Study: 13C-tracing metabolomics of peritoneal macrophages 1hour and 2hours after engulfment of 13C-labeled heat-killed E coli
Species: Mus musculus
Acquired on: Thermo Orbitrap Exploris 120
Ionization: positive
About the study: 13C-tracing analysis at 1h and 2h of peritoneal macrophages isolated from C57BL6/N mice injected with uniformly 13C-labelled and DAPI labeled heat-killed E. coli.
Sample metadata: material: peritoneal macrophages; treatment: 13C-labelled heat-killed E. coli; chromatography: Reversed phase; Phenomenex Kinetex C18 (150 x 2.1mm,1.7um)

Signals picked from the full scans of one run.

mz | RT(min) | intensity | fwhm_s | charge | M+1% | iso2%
182.140 | 2.39 | 6.0e4 | 18 | - | - | -
595.372 | 2.40 | 2.4e5 | 1 | 2 | 72 | -
573.359 | 2.40 | 1.5e5 | 2 | 2 | 67 | -
575.836 | 2.40 | 1.4e5 | 2 | 2 | 75 | -
597.849 | 2.40 | 1.2e5 | 2 | 2 | 101 | -
83.394 | 2.40 | 6.5e4 | 19 | - | - | -
321.166 | 2.40 | 6.2e4 | 2 | - | - | -
687.443 | 2.40 | 4.1e4 | 2 | - | - | -
710.519 | 2.40 | 4.0e4 | 4 | - | - | -
551.345 | 2.41 | 1.3e5 | 2 | 2 | 53 | -
553.823 | 2.41 | 9.7e4 | 2 | 2 | 64 | -
176.106 | 2.41 | 5.0e4 | 11 | - | - | -
133.530 | 2.41 | 5.0e4 | 4 | - | - | -
531.810 | 2.42 | 6.8e4 | 1 | - | - | -
283.263 | 2.42 | 6.2e4 | 6 | - | - | -
772.526 | 2.42 | 3.2e5 | 23 | - | - | -
836.670 | 2.42 | 7.3e4 | 35 | - | - | -
508.304 | 2.42 | 4.2e4 | 2 | - | - | -
195.174 | 2.42 | 3.9e4 | 3 | - | - | -
214.180 | 2.43 | 1.3e5 | 1 | - | - | -
569.251 | 2.43 | 8.8e4 | 1 | - | - | -
564.296 | 2.43 | 7.1e4 | 1 | - | - | -
592.327 | 2.43 | 7.0e4 | 2 | - | - | -
483.377 | 2.43 | 5.0e4 | 3 | 2 | 79 | -
212.164 | 2.43 | 4.7e4 | 1 | - | - | -
485.854 | 2.43 | 5.5e4 | 2 | - | - | -
773.529 | 2.43 | 1.6e5 | 23 | - | - | -
112.520 | 2.43 | 1.1e5 | 9 | - | - | -
717.455 | 2.43 | 5.3e4 | 1 | - | - | -
299.258 | 2.43 | 3.9e4 | 2 | - | - | -
216.124 | 2.43 | 3.9e4 | 4 | - | - | -
678.479 | 2.44 | 9.4e4 | 2 | - | - | -
722.508 | 2.44 | 7.1e4 | 4 | - | - | -
168.150 | 2.44 | 5.3e4 | 12 | - | - | -
352.246 | 2.44 | 4.1e4 | 2 | - | - | -
87.092 | 2.44 | 7.4e5 | 3 | - | - | -
111.092 | 2.44 | 5.5e5 | 4 | - | - | -
156.150 | 2.44 | 6.8e4 | 14 | - | - | -
127.106 | 2.44 | 5.5e4 | 8 | - | - | -
129.102 | 2.44 | 5.5e4 | 5 | - | - | -
115.123 | 2.44 | 4.8e4 | 5 | - | - | -
144.113 | 2.44 | 4.7e4 | 6 | - | - | -
121.064 | 2.44 | 4.7e4 | 2 | - | - | -
127.123 | 2.44 | 4.6e4 | 7 | - | - | -
117.066 | 2.44 | 4.1e4 | 2 | - | - | -
438.298 | 2.45 | 6.7e5 | 4 | 1 | 20 | -
790.573 | 2.45 | 3.0e5 | 32 | - | - | -
590.427 | 2.45 | 1.4e5 | 2 | 1 | 32 | -
634.453 | 2.45 | 1.1e5 | 2 | 1 | 38 | -
482.262 | 2.45 | 3.9e4 | 3 | - | - | -
284.331 | 2.46 | 1.9e5 | 11 | - | - | -
460.280 | 2.46 | 1.2e5 | 5 | 1 | 25 | -
546.400 | 2.46 | 1.2e5 | 2 | - | - | -
385.379 | 2.47 | 4.8e4 | 12 | - | - | -
172.133 | 2.47 | 1.4e5 | 2 | - | - | -
502.374 | 2.47 | 1.0e5 | 3 | - | - | -
518.322 | 2.47 | 9.7e4 | 6 | - | - | -
458.348 | 2.47 | 8.0e4 | 2 | - | - | -
507.329 | 2.47 | 7.6e4 | 2 | - | - | -
522.533 | 2.47 | 5.2e4 | 14 | - | - | -
170.118 | 2.47 | 4.6e4 | 2 | - | - | -
285.335 | 2.47 | 4.2e4 | 8 | - | - | -
599.538 | 2.47 | 4.0e4 | 12 | - | - | -
496.340 | 2.47 | 2.2e5 | 5 | - | - | -
794.508 | 2.47 | 9.3e4 | 21 | - | - | -
188.128 | 2.47 | 6.2e4 | 2 | - | - | -
414.321 | 2.47 | 5.1e4 | 3 | - | - | -
573.408 | 2.47 | 4.5e4 | 1 | - | - | -
507.272 | 2.48 | 4.7e5 | 1 | 1 | 29 | -
530.348 | 2.48 | 3.5e5 | 2 | 1 | 27 | -
502.316 | 2.48 | 2.3e5 | 2 | 1 | 31 | -
485.290 | 2.48 | 9.7e4 | 2 | - | - | -
419.277 | 2.48 | 7.9e4 | 2 | - | - | -
463.303 | 2.48 | 7.4e4 | 2 | - | - | -
219.135 | 2.48 | 5.2e4 | 9 | - | - | -
154.117 | 2.48 | 5.0e4 | 5 | - | - | -
690.482 | 2.48 | 4.6e4 | 5 | - | - | -
523.246 | 2.48 | 4.5e4 | 1 | - | - | -
375.250 | 2.48 | 4.2e4 | 2 | - | - | -
190.135 | 2.49 | 1.0e5 | 2 | - | - | -
529.382 | 2.49 | 6.1e4 | 2 | - | - | -
497.344 | 2.49 | 5.7e4 | 5 | - | - | -
551.395 | 2.49 | 5.0e4 | 2 | - | - | -
646.456 | 2.49 | 1.2e5 | 4 | 2 | 57 | -
795.513 | 2.49 | 5.2e4 | 30 | - | - | -
670.947 | 2.49 | 4.7e4 | 4 | - | - | -
156.077 | 2.49 | 4.2e4 | 10 | - | - | -
531.860 | 2.49 | 4.1e4 | 1 | - | - | -
690.984 | 2.49 | 4.0e4 | 3 | - | - | -
732.555 | 2.50 | 6.5e5 | 36 | - | - | -
816.589 | 2.50 | 3.2e5 | 32 | - | - | -
464.314 | 2.50 | 2.0e5 | 4 | 1 | 23 | -
755.540 | 2.50 | 1.4e5 | 25 | - | - | -
538.556 | 2.50 | 1.3e5 | 12 | - | - | -
778.537 | 2.50 | 8.8e4 | 18 | - | - | -
668.469 | 2.50 | 7.7e4 | 3 | 2 | 75 | -
322.295 | 2.50 | 7.1e4 | 2 | - | - | -
876.571 | 2.50 | 7.0e4 | 28 | - | - | -
507.369 | 2.50 | 6.3e4 | 2 | - | - | -
648.933 | 2.50 | 6.2e4 | 5 | 2 | 68 | -
383.101 | 2.50 | 5.9e4 | 4 | - | - | -
486.295 | 2.50 | 5.3e4 | 4 | - | - | -
509.847 | 2.50 | 4.0e4 | 2 | - | - | -
801.561 | 2.50 | 4.0e4 | 4 | - | - | -
327.251 | 2.50 | 2.2e5 | 2 | - | - | -
463.131 | 2.50 | 1.2e5 | 1 | - | - | -
228.232 | 2.50 | 1.2e5 | 2 | - | - | -
337.144 | 2.50 | 9.5e4 | 2 | - | - | -
305.269 | 2.50 | 9.1e4 | 2 | - | - | -
480.157 | 2.50 | 8.4e4 | 1 | - | - | -
371.277 | 2.50 | 6.5e4 | 1 | - | - | -
359.126 | 2.50 | 6.2e4 | 1 | - | - | -
350.326 | 2.50 | 3.9e4 | 2 | - | - | -
485.113 | 2.51 | 1.2e5 | 2 | 1 | 31 | -
626.920 | 2.51 | 7.0e4 | 4 | 2 | 64 | -
487.834 | 2.51 | 6.5e4 | 1 | - | - | -
465.820 | 2.51 | 5.5e4 | 2 | - | - | -
172.115 | 2.51 | 4.2e4 | 3 | - | - | -
770.604 | 2.52 | 1.1e5 | 18 | - | - | -
463.343 | 2.52 | 7.7e4 | 2 | - | - | -
485.356 | 2.52 | 7.2e4 | 2 | - | - | -
624.443 | 2.52 | 1.4e5 | 4 | 2 | 64 | -
283.224 | 2.52 | 1.2e5 | 2 | - | - | -
602.429 | 2.52 | 1.5e5 | 5 | 2 | 59 | -
110.522 | 2.52 | 1.0e5 | 4 | - | - | -
604.907 | 2.52 | 8.9e4 | 5 | 2 | 82 | -
581.419 | 2.52 | 6.0e4 | 4 | - | - | -
580.416 | 2.53 | 1.8e5 | 5 | 2 | 70 | -
361.177 | 2.53 | 1.2e5 | 2 | - | - | -
441.330 | 2.53 | 5.0e4 | 2 | - | - | -
558.403 | 2.53 | 2.4e5 | 4 | 2 | 51 | -
521.529 | 2.53 | 1.2e5 | 14 | - | - | -
582.894 | 2.53 | 1.2e5 | 3 | 2 | 56 | -
443.807 | 2.53 | 4.1e4 | 2 | - | - | -
444.309 | 2.53 | 4.0e4 | 2 | - | - | -
378.321 | 2.54 | 2.2e5 | 1 | - | - | -
560.881 | 2.54 | 1.5e5 | 3 | 2 | 54 | -
603.433 | 2.54 | 5.1e4 | 4 | - | - | -
352.898 | 2.54 | 4.6e4 | 26 | - | - | -
754.537 | 2.54 | 2.9e5 | 26 | - | - | -
536.390 | 2.54 | 2.7e5 | 3 | 2 | 54 | -
835.667 | 2.54 | 1.3e5 | 42 | - | - | -
254.248 | 2.54 | 6.8e4 | 4 | - | - | -
779.541 | 2.54 | 5.7e4 | 12 | - | - | -
120.026 | 2.54 | 4.1e4 | 4 | - | - | -
543.511 | 2.55 | 2.7e5 | 16 | 1 | 42 | -
538.868 | 2.55 | 1.6e5 | 3 | 2 | 57 | -
217.120 | 2.55 | 5.0e4 | 5 | - | - | -
516.855 | 2.55 | 1.4e5 | 4 | 2 | 62 | -
515.380 | 2.55 | 5.3e4 | 3 | - | - | -
247.167 | 2.55 | 5.0e4 | 5 | - | - | -
184.073 | 2.55 | 4.6e4 | 6 | - | - | -
494.841 | 2.56 | 1.5e5 | 4 | - | - | -
112.520 | 2.56 | 1.4e5 | 10 | - | - | -
793.544 | 2.56 | 4.9e4 | 25 | - | - | -
539.871 | 2.56 | 3.9e4 | 2 | - | - | -
128.118 | 2.56 | 9.3e5 | 6 | - | - | -
514.377 | 2.56 | 2.3e5 | 4 | 2 | 55 | -
362.926 | 2.56 | 9.8e4 | 23 | - | - | -
430.914 | 2.56 | 6.4e4 | 23 | - | - | -
119.082 | 2.56 | 5.9e4 | 11 | - | - | -
144.113 | 2.56 | 4.8e4 | 4 | - | - | -
249.182 | 2.56 | 4.6e4 | 6 | - | - | -
168.113 | 2.56 | 4.0e4 | 4 | - | - | -
87.055 | 2.56 | 3.9e4 | 2 | - | - | -
531.408 | 2.56 | 5.5e5 | 5 | 1 | 31 | -
492.364 | 2.56 | 2.2e5 | 4 | 2 | 53 | -
522.356 | 2.56 | 7.6e4 | 5 | - | - | -
539.559 | 2.56 | 5.6e4 | 18 | - | - | -
121.064 | 2.56 | 5.3e4 | 4 | - | - | -
117.066 | 2.56 | 4.4e4 | 4 | - | - | -
470.351 | 2.57 | 1.8e5 | 3 | 2 | 48 | -
495.343 | 2.57 | 8.8e4 | 5 | - | - | -
688.521 | 2.57 | 6.8e4 | 2 | - | - | -
740.557 | 2.57 | 6.0e4 | 25 | 1 | 56 | -
810.527 | 2.57 | 5.8e4 | 37 | - | - | -
280.097 | 2.57 | 4.9e4 | 13 | - | - | -
576.466 | 2.57 | 2.3e5 | 5 | 1 | 34 | -
450.815 | 2.58 | 8.8e4 | 4 | 2 | 61 | -
448.337 | 2.58 | 8.2e4 | 6 | - | - | -
472.828 | 2.58 | 1.2e5 | 7 | 2 | 42 | -
801.553 | 2.58 | 9.9e4 | 3 | 1 | 45 | -
644.495 | 2.58 | 8.9e4 | 2 | - | - | -
429.261 | 2.58 | 7.4e4 | 1 | - | - | -
409.293 | 2.58 | 5.1e4 | 2 | - | - | -
202.135 | 2.59 | 3.1e5 | 2 | - | - | -
600.469 | 2.59 | 1.2e5 | 2 | - | - | -
175.098 | 2.59 | 1.0e5 | 8 | - | - | -
235.167 | 2.59 | 9.5e4 | 5 | - | - | -
834.527 | 2.60 | 5.8e4 | 37 | - | - | -
448.839 | 2.60 | 4.2e4 | 4 | - | - | -
556.442 | 2.60 | 1.9e5 | 2 | 1 | 25 | -
353.121 | 2.60 | 1.4e5 | 2 | - | - | -
754.575 | 2.60 | 9.0e4 | 19 | - | - | -
172.115 | 2.61 | 8.7e4 | 2 | - | - | -
415.043 | 2.61 | 5.8e4 | 1 | - | - | -
747.573 | 2.61 | 3.9e4 | 8 | - | - | -
407.277 | 2.61 | 8.8e4 | 2 | - | - | -
599.312 | 2.61 | 2.5e5 | 2 | 1 | 35 | -
512.416 | 2.61 | 1.8e5 | 2 | 1 | 33 | -
574.317 | 2.61 | 1.7e5 | 2 | 1 | 38 | -
569.230 | 2.61 | 1.4e5 | 2 | 1 | 43 | -
661.349 | 2.61 | 1.0e5 | 2 | - | - | -
517.371 | 2.61 | 5.3e4 | 1 | - | - | -
123.092 | 2.61 | 4.5e4 | 12 | - | - | -
427.246 | 2.62 | 4.3e4 | 2 | - | - | -
397.201 | 2.62 | 4.3e4 | 1 | - | - | -
468.390 | 2.62 | 1.8e5 | 2 | - | - | -
473.345 | 2.62 | 9.2e4 | 2 | - | - | -
112.520 | 2.63 | 1.3e5 | 3 | - | - | -
764.523 | 2.63 | 7.0e4 | 11 | 1 | 60 | -
309.326 | 2.63 | 5.0e4 | 11 | - | - | -
424.363 | 2.63 | 1.4e5 | 2 | - | - | -
429.319 | 2.63 | 1.4e5 | 2 | - | - | -
473.330 | 2.63 | 4.4e4 | 2 | - | - | -
816.704 | 2.63 | 4.1e4 | 14 | - | - | -
385.292 | 2.64 | 1.6e5 | 2 | - | - | -
380.337 | 2.64 | 1.1e5 | 2 | - | - | -
363.311 | 2.64 | 6.5e4 | 1 | - | - | -
311.164 | 2.64 | 1.0e5 | 2 | - | - | -
101.035 | 2.65 | 4.0e5 | 2 | - | - | -
341.266 | 2.65 | 2.1e5 | 2 | - | - | -
336.311 | 2.65 | 1.1e5 | 2 | - | - | -
319.284 | 2.65 | 8.1e4 | 2 | - | - | -
160.074 | 2.65 | 7.1e4 | 8 | - | - | -
451.317 | 2.65 | 5.3e4 | 2 | - | - | -
135.079 | 2.65 | 4.9e4 | 4 | - | - | -
909.547 | 2.65 | 4.1e4 | 12 | - | - | -
364.342 | 2.65 | 4.0e4 | 1 | - | - | -
123.079 | 2.65 | 3.4e5 | 2 | - | - | -
115.050 | 2.65 | 1.5e5 | 3 | - | - | -
110.522 | 2.65 | 1.0e5 | 2 | - | - | -
96.068 | 2.65 | 9.1e4 | 3 | - | - | -
121.064 | 2.65 | 6.0e4 | 3 | - | - | -
97.076 | 2.65 | 6.4e5 | 4 | - | - | -
101.071 | 2.65 | 6.2e5 | 3 | - | - | -
99.092 | 2.65 | 2.7e5 | 2 | - | - | -
125.071 | 2.65 | 1.0e5 | 3 | - | - | -
280.264 | 2.66 | 5.3e5 | 4 | 1 | 20 | -
586.310 | 2.66 | 6.2e4 | 5 | - | - | -
176.106 | 2.66 | 6.1e4 | 6 | - | - | -
518.322 | 2.66 | 7.4e5 | 6 | 1 | 23 | 5
740.523 | 2.66 | 2.9e5 | 12 | - | - | -
570.458 | 2.66 | 1.0e5 | 8 | 1 | 33 | -
780.591 | 2.66 | 9.2e4 | 36 | - | - | -
731.607 | 2.66 | 4.1e4 | 11 | - | - | -
837.547 | 2.66 | 4.1e4 | 18 | - | - | -
297.240 | 2.67 | 2.5e5 | 2 | 1 | 18 | -
140.118 | 2.67 | 2.3e5 | 1 | - | - | -
112.520 | 2.67 | 1.5e5 | 5 | - | - | -
300.290 | 2.67 | 6.9e4 | 2 | - | - | -
353.299 | 2.67 | 6.8e4 | 32 | - | - | -
144.113 | 2.67 | 5.9e4 | 8 | - | - | -
248.682 | 2.68 | 5.3e4 | 8 | - | - | -
904.591 | 2.68 | 4.0e4 | 5 | - | - | -
615.487 | 2.68 | 4.4e4 | 4 | - | - | -
400.764 | 2.68 | 4.0e4 | 1 | - | - | -
718.575 | 2.69 | 1.3e5 | 53 | - | - | -
407.277 | 2.69 | 5.5e4 | 4 | - | - | -
706.595 | 2.69 | 4.9e4 | 32 | - | - | -
439.382 | 2.69 | 3.9e4 | 2 | - | - | -
162.103 | 2.69 | 3.9e4 | 6 | - | - | -
762.505 | 2.70 | 7.0e4 | 12 | 1 | 55 | -
112.518 | 2.70 | 8.1e4 | 22 | - | - | -
658.511 | 2.70 | 7.7e4 | 6 | 1 | 53 | -
168.150 | 2.70 | 4.6e4 | 2 | - | - | -
755.578 | 2.70 | 4.3e4 | 11 | - | - | -
188.979 | 2.71 | 7.6e4 | 72 | - | - | -
216.151 | 2.71 | 5.4e4 | 2 | - | - | -
587.424 | 2.71 | 4.9e4 | 2 | - | - | -
526.432 | 2.71 | 1.3e5 | 8 | - | - | -
614.484 | 2.71 | 9.4e4 | 8 | - | - | -
425.356 | 2.71 | 4.4e4 | 8 | - | - | -
741.527 | 2.72 | 1.3e5 | 15 | - | - | -
599.538 | 2.72 | 5.3e4 | 22 | - | - | -
565.411 | 2.72 | 4.8e4 | 2 | - | - | -
367.336 | 2.73 | 1.7e5 | 5 | 1 | 24 | -
112.520 | 2.73 | 1.4e5 | 3 | - | - | -
443.334 | 2.73 | 9.7e4 | 9 | - | - | -
181.108 | 2.73 | 6.4e4 | 17 | - | - | -
409.292 | 2.73 | 5.3e4 | 3 | - | - | -
545.341 | 2.73 | 4.2e4 | 4 | - | - | -
112.087 | 2.74 | 7.4e5 | 5 | - | - | -
153.114 | 2.74 | 7.2e5 | 6 | - | - | -
111.092 | 2.74 | 6.8e5 | 6 | - | - | -
138.103 | 2.74 | 3.6e5 | 5 | - | - | -
131.082 | 2.74 | 1.8e5 | 3 | - | - | -
543.398 | 2.74 | 6.7e4 | 2 | - | - | -
560.471 | 2.74 | 5.7e5 | 12 | - | - | -
522.356 | 2.74 | 3.6e5 | 6 | 1 | 32 | -
482.405 | 2.74 | 1.3e5 | 7 | - | - | -
438.379 | 2.74 | 1.2e5 | 8 | - | - | -
350.327 | 2.74 | 6.9e4 | 8 | - | - | -
487.361 | 2.74 | 6.0e4 | 8 | - | - | -
726.541 | 2.74 | 5.5e4 | 14 | - | - | -
120.026 | 2.74 | 4.9e4 | 27 | - | - | -
544.338 | 2.75 | 1.2e5 | 6 | - | - | -
504.306 | 2.75 | 1.1e5 | 4 | - | - | -
394.353 | 2.75 | 1.0e5 | 6 | - | - | -
399.308 | 2.75 | 9.9e4 | 8 | - | - | -
521.385 | 2.75 | 8.7e4 | 1 | 2 | 55 | -
517.420 | 2.75 | 6.6e4 | 11 | - | - | -
306.895 | 2.75 | 5.4e4 | 19 | - | - | -
156.077 | 2.75 | 4.8e4 | 5 | - | - | -
762.528 | 2.75 | 4.5e4 | 35 | - | - | -
122.071 | 2.75 | 4.0e5 | 3 | - | - | -
175.098 | 2.75 | 9.9e4 | 2 | - | - | -
193.145 | 2.75 | 9.4e4 | 5 | - | - | -
249.182 | 2.75 | 5.7e4 | 3 | - | - | -
72.044 | 2.75 | 4.7e4 | 2 | - | - | -
156.150 | 2.75 | 4.5e4 | 5 | - | - | -
174.957 | 2.75 | 4.4e4 | 24 | - | - | -
110.071 | 2.75 | 8.9e5 | 3 | - | - | -
194.140 | 2.75 | 2.1e5 | 6 | - | - | -
180.124 | 2.75 | 1.5e5 | 4 | - | - | -
196.156 | 2.75 | 1.2e5 | 4 | - | - | -
79.029 | 2.75 | 5.7e4 | 28 | - | - | -
425.288 | 2.75 | 5.7e4 | 2 | - | - | -
117.066 | 2.75 | 5.4e4 | 3 | - | - | -
100.063 | 2.75 | 5.2e4 | 5 | - | - | -
400.764 | 2.75 | 4.6e4 | 8 | - | - | -
234.171 | 2.75 | 4.4e4 | 2 | - | - | -
482.324 | 2.76 | 3.5e5 | 5 | 1 | 29 | -
80.037 | 2.76 | 1.2e5 | 30 | - | - | -
130.098 | 2.76 | 5.5e4 | 9 | - | - | -
280.097 | 2.76 | 4.9e4 | 24 | - | - | -
501.850 | 2.76 | 4.6e4 | 2 | - | - | -
110.522 | 2.76 | 1.7e5 | 7 | - | - | -
112.519 | 2.76 | 1.6e5 | 3 | - | - | -
499.372 | 2.76 | 8.0e4 | 2 | 2 | 63 | -
539.402 | 2.77 | 6.2e5 | 13 | 1 | 14 | -
553.369 | 2.77 | 3.1e5 | 13 | 1 | 35 | -
179.129 | 2.77 | 2.4e5 | 2 | - | - | -
179.093 | 2.77 | 2.2e5 | 4 | - | - | -
166.134 | 2.77 | 1.3e5 | 6 | - | - | -
166.097 | 2.77 | 1.0e5 | 4 | - | - | -
220.156 | 2.77 | 1.0e5 | 4 | - | - | -
84.064 | 2.77 | 7.9e4 | 7 | - | - | -
96.056 | 2.77 | 6.5e4 | 6 | - | - | -
121.064 | 2.77 | 6.1e4 | 6 | - | - | -
221.151 | 2.77 | 6.0e4 | 5 | - | - | -
177.077 | 2.77 | 5.8e4 | 5 | - | - | -
247.167 | 2.77 | 5.5e4 | 10 | - | - | -
182.140 | 2.77 | 5.4e4 | 25 | - | - | -
231.135 | 2.77 | 5.4e4 | 6 | - | - | -
162.103 | 2.77 | 5.2e4 | 3 | - | - | -
517.409 | 2.77 | 5.1e4 | 12 | - | - | -
154.117 | 2.77 | 5.1e4 | 7 | - | - | -
209.103 | 2.77 | 5.0e4 | 3 | - | - | -
108.056 | 2.77 | 5.0e4 | 6 | - | - | -
193.108 | 2.77 | 4.9e4 | 2 | - | - | -
168.132 | 2.77 | 3.9e4 | 3 | - | - | -
101.035 | 2.77 | 4.4e5 | 3 | - | - | -
123.079 | 2.77 | 3.9e5 | 3 | - | - | -
136.087 | 2.77 | 2.8e5 | 6 | - | - | -
161.082 | 2.77 | 2.6e5 | 4 | - | - | -
190.109 | 2.77 | 1.6e5 | 4 | - | - | -
175.098 | 2.77 | 1.4e5 | 2 | - | - | -
167.093 | 2.77 | 1.2e5 | 4 | - | - | -
76.039 | 2.77 | 9.6e4 | 3 | - | - | -
192.138 | 2.77 | 4.2e4 | 9 | - | - | -
540.393 | 2.78 | 1.5e5 | 14 | - | - | -
559.132 | 2.78 | 1.5e5 | 2 | 1 | 56 | -
477.359 | 2.78 | 9.4e4 | 2 | - | - | -
479.836 | 2.78 | 6.5e4 | 2 | - | - | -
537.150 | 2.78 | 4.8e4 | 1 | - | - | -
605.383 | 2.78 | 4.5e4 | 7 | - | - | -
554.176 | 2.78 | 3.4e5 | 2 | 1 | 39 | 26
91.505 | 2.78 | 1.5e5 | 23 | - | - | -
140.996 | 2.78 | 1.4e5 | 72 | - | - | -
703.476 | 2.78 | 1.3e5 | 4 | 1 | 45 | -
371.101 | 2.78 | 1.1e5 | 2 | - | - | -
130.533 | 2.78 | 1.0e5 | 7 | - | - | -
185.989 | 2.78 | 8.8e4 | 62 | - | - | -
698.521 | 2.78 | 8.3e4 | 1 | 1 | 43 | -
537.368 | 2.78 | 7.6e4 | 12 | 1 | 43 | -
580.361 | 2.78 | 5.6e4 | 4 | - | - | -
228.008 | 2.78 | 4.9e4 | 46 | - | - | -
118.123 | 2.78 | 4.6e4 | 12 | - | - | -
172.956 | 2.78 | 4.3e4 | 4 | - | - | -
139.988 | 2.79 | 5.0e5 | 70 | - | - | -
132.531 | 2.79 | 3.6e5 | 42 | - | - | -
110.522 | 2.79 | 1.4e5 | 4 | - | - | -
361.234 | 2.79 | 1.4e5 | 2 | - | - | -
534.447 | 2.79 | 1.1e5 | 10 | - | - | -
383.216 | 2.79 | 8.0e4 | 2 | - | - | -
327.196 | 2.79 | 7.5e4 | 10 | - | - | -
114.017 | 2.79 | 7.5e4 | 17 | - | - | -
172.115 | 2.79 | 7.3e4 | 2 | - | - | -
457.823 | 2.79 | 6.1e4 | 2 | - | - | -
224.992 | 2.79 | 5.5e4 | 19 | - | - | -
781.594 | 2.79 | 5.2e4 | 31 | - | - | -
539.391 | 2.79 | 4.5e5 | 11 | - | - | -
561.474 | 2.79 | 1.8e5 | 12 | - | - | -
770.510 | 2.79 | 1.3e5 | 14 | - | - | -
537.422 | 2.79 | 9.0e4 | 13 | - | - | -
184.002 | 2.79 | 5.8e4 | 15 | - | - | -
118.528 | 2.79 | 4.6e4 | 8 | - | - | -
541.397 | 2.79 | 4.4e4 | 1 | - | - | -
119.528 | 2.79 | 4.3e4 | 15 | - | - | -
